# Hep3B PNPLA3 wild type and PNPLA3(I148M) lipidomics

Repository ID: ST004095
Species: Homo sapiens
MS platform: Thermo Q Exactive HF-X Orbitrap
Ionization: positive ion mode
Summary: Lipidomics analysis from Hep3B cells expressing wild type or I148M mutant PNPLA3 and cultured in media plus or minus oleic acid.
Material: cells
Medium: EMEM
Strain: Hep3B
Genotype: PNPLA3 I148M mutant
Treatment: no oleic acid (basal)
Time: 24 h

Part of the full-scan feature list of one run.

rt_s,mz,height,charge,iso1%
1138,925.7780,6.3e5,-,-
1138,908.7327,6.0e5,-,-
1139,847.6773,4.2e6,1,61
1139,837.6366,1.4e6,1,65
1139,943.8124,1.2e6,-,-
1139,896.8164,8.6e5,-,-
1139,898.7608,7.1e5,-,-
1140,821.6627,4.0e6,1,61
1140,873.6949,3.3e6,1,75
1140,896.7108,1.6e6,-,-
1140,863.6511,1.2e6,1,71
1140,873.7527,5.8e5,-,-
1140,924.7679,5.8e5,-,-
1141,868.7921,1.7e6,1,59
1141,889.6682,1.2e6,1,62
1141,867.7812,9.4e5,-,-
1142,1495.0359,2.9e6,-,-
1142,1457.0200,2.7e6,1,86
1142,1366.9750,1.2e6,1,91
1142,367.3356,1.1e6,-,-
1142,692.6907,7.2e5,-,-
1143,813.6365,6.3e6,1,54
1143,904.8318,7.7e5,1,60
1143,279.2315,7.0e5,-,-
1144,682.6534,6.7e6,-,-
1144,575.5030,5.7e6,-,-
1144,848.7331,4.6e6,1,58
1144,822.7157,4.2e6,1,66
1144,1401.9791,4.0e6,1,85
1144,1423.9562,1.8e6,1,72
1144,682.6138,1.4e6,-,-
1144,297.2419,9.8e5,-,-
1144,394.3525,7.2e5,-,-
1145,493.4247,7.7e6,1,34
1145,944.7694,5.9e6,1,77
1145,787.6216,5.7e6,1,51
1145,1392.9897,5.2e6,1,90
1145,467.4091,4.5e6,1,35
1145,1541.3652,4.5e6,1,90
1145,745.6284,4.3e6,1,42
1145,1515.3489,3.7e6,1,97
1145,1546.3179,2.7e6,1,103
1145,1572.3345,1.9e6,1,101
1145,761.6054,1.8e6,1,66
1145,1593.3950,1.7e6,1,128
1145,1489.3329,1.6e6,1,100
1145,1520.3038,1.6e6,1,98
1145,808.7389,1.6e6,-,-
1145,370.3546,1.5e6,-,-
1145,1375.9633,1.0e6,1,92
1145,1494.2874,9.6e5,1,116
1145,339.2889,9.1e5,-,-
1145,801.6893,7.8e5,-,-
1145,709.6227,7.4e5,-,-
1145,797.7018,7.2e5,-,-
1146,994.7848,4.9e6,1,72
1146,906.7543,4.3e6,1,69
1146,520.5085,3.3e6,1,52
1146,854.7227,3.0e6,1,63
1146,724.6818,2.8e6,1,73
1146,750.6963,2.2e6,1,45
1146,214.3320,1.4e6,-,-
1146,1598.3508,9.3e5,1,129
1146,776.7484,8.5e5,-,-
1146,760.5252,7.7e5,-,-
1146,802.7643,7.5e5,-,-
1146,878.8161,7.5e5,-,-
1146,703.5397,7.2e5,-,-
1146,1537.2817,6.8e5,-,-
1146,1588.3114,6.7e5,-,-
1147,523.4725,3.8e6,1,38
1147,1567.3803,3.3e6,1,126
1147,974.7282,8.4e5,-,-
1147,451.4142,7.5e5,-,-
1148,778.7631,2.0e6,1,54
1148,688.6248,1.1e6,-,-
1149,804.7786,3.8e6,1,61
1149,519.4404,3.2e6,1,36
1149,874.7492,2.2e6,1,64
1149,290.2686,8.0e5,-,-
1149,830.7244,4.5e6,1,57
1149,839.6522,3.5e6,1,56
1149,602.5219,1.2e6,-,-
1149,803.7676,6.0e5,-,-
1150,1427.9941,6.6e6,1,88
1150,1449.9710,2.6e6,1,89
1150,518.4932,1.2e6,1,38
1150,338.3414,9.1e5,-,-
1150,512.3005,6.2e5,-,-
1150,938.7808,5.9e5,-,-
1151,900.7132,2.2e6,-,-
1151,573.4873,1.9e6,1,42
1151,933.7724,1.2e6,-,-
1151,882.7555,9.6e5,-,-
1151,860.7095,8.7e5,-,-
1151,1452.9914,8.0e5,-,-
1151,504.0405,7.9e5,-,-
1151,916.7954,7.2e5,-,-
1152,873.6934,5.4e6,1,64
1152,1496.0411,2.8e6,-,-
1152,847.6767,2.7e6,1,57
1152,865.6618,1.2e6,-,-
1152,863.6500,9.1e5,1,86
1152,886.7248,7.2e5,-,-
1152,1669.4264,6.3e5,1,156
1153,889.6675,1.8e6,1,70
1153,925.7703,7.9e5,-,-
1153,1619.4094,7.1e5,1,129
1153,204.0977,5.9e5,-,-
1154,932.7698,1.4e6,-,-
1154,1645.4210,7.1e5,-,-
1155,1454.0095,4.0e6,1,84
1155,601.5185,2.3e6,-,-
1155,1475.9872,1.8e6,1,89
1155,603.5330,1.2e6,-,-
1155,799.2689,7.3e5,-,-
1156,754.6913,4.1e6,1,50
1156,724.6803,1.6e6,-,-
1156,313.2733,8.5e5,-,-
1156,786.2258,7.5e5,-,-
1157,577.5186,5.6e6,1,35
1157,698.6657,1.8e6,1,50
1157,739.5661,1.3e6,1,46
1157,1655.3911,1.3e6,1,129
1157,591.4405,1.2e6,-,-
1157,546.2848,7.5e5,-,-
1158,901.6463,3.6e6,1,59
1158,936.7422,2.7e6,1,78
1158,603.4398,1.5e6,1,54
1158,535.3778,1.4e6,-,-
1158,781.6128,1.4e6,-,-
1158,467.3156,1.4e6,-,-
1158,713.5492,1.4e6,1,53
1158,664.6962,1.3e6,-,-
1158,782.6157,1.2e6,-,-
1158,671.5028,1.2e6,-,-
1158,399.2520,1.2e6,-,-
1158,1407.0036,1.2e6,1,83
1158,577.4248,1.0e6,1,38
1158,727.5652,1.0e6,-,-
1158,1268.1625,1.0e6,-,-
1158,645.4890,9.8e5,-,-
1158,441.2991,9.7e5,-,-
1158,659.5083,8.6e5,-,-
1158,509.3622,8.5e5,-,-
1158,455.3149,7.2e5,-,-
1158,523.3783,6.3e5,-,-
1158,237.1117,6.0e5,-,-
1159,551.5032,2.9e6,1,41
1159,1250.1357,1.4e6,1,75
1159,1682.4095,9.0e5,1,65
1159,383.3304,6.0e5,-,-
1159,996.8007,6.9e6,1,71
1159,892.7954,1.6e6,-,-
1159,965.6999,8.4e5,-,-
1160,949.7256,2.1e6,1,59
1160,975.7411,1.3e6,1,66
1160,958.7852,8.8e5,1,74
1161,849.6939,7.3e6,1,55
1161,1433.0204,3.1e6,1,91
1161,866.6700,1.5e6,-,-
1161,866.7789,9.8e5,1,59
1161,536.4375,9.1e5,-,-
1162,811.6778,5.5e6,1,52
1162,1497.0518,2.5e6,1,86
1162,827.6517,1.9e6,1,37
1162,759.6744,1.3e6,-,-
1162,599.5026,1.1e6,-,-
1162,790.6916,1.1e6,-,-
1163,856.7386,5.6e6,1,63
1163,941.6995,3.8e6,1,55
1163,862.7478,1.5e6,-,-
1163,900.7630,1.3e6,1,91
1163,836.7323,1.2e6,-,-
1163,962.8102,7.6e5,1,80
1163,649.5189,7.1e5,-,-
1163,818.6763,6.2e5,-,-
1163,776.5728,6.0e5,-,-
1164,785.6624,4.9e6,1,58
1164,535.4716,2.8e6,1,25
1164,561.4868,2.2e6,1,45
1164,976.7938,1.9e6,1,58
1164,495.4406,1.6e6,1,25
1164,509.4561,1.6e6,-,-
1164,1797.4916,1.3e6,1,70
1164,545.4562,1.3e6,-,-
1164,563.5027,1.3e6,-,-
1164,878.7307,9.0e5,-,-
1164,1721.4584,7.6e5,1,161
1164,1607.4134,7.5e5,1,99
1164,922.8372,6.0e5,-,-
1164,938.7835,6.0e5,-,-
1164,664.6425,5.9e5,-,-
1165,915.6837,7.4e6,1,55
1165,1459.0367,3.7e6,1,81
1165,950.7784,3.4e6,1,63
1165,889.6670,3.1e6,1,77
1165,507.4406,1.8e6,1,38
1165,1772.4783,1.5e6,1,60
1165,801.6364,1.5e6,1,40
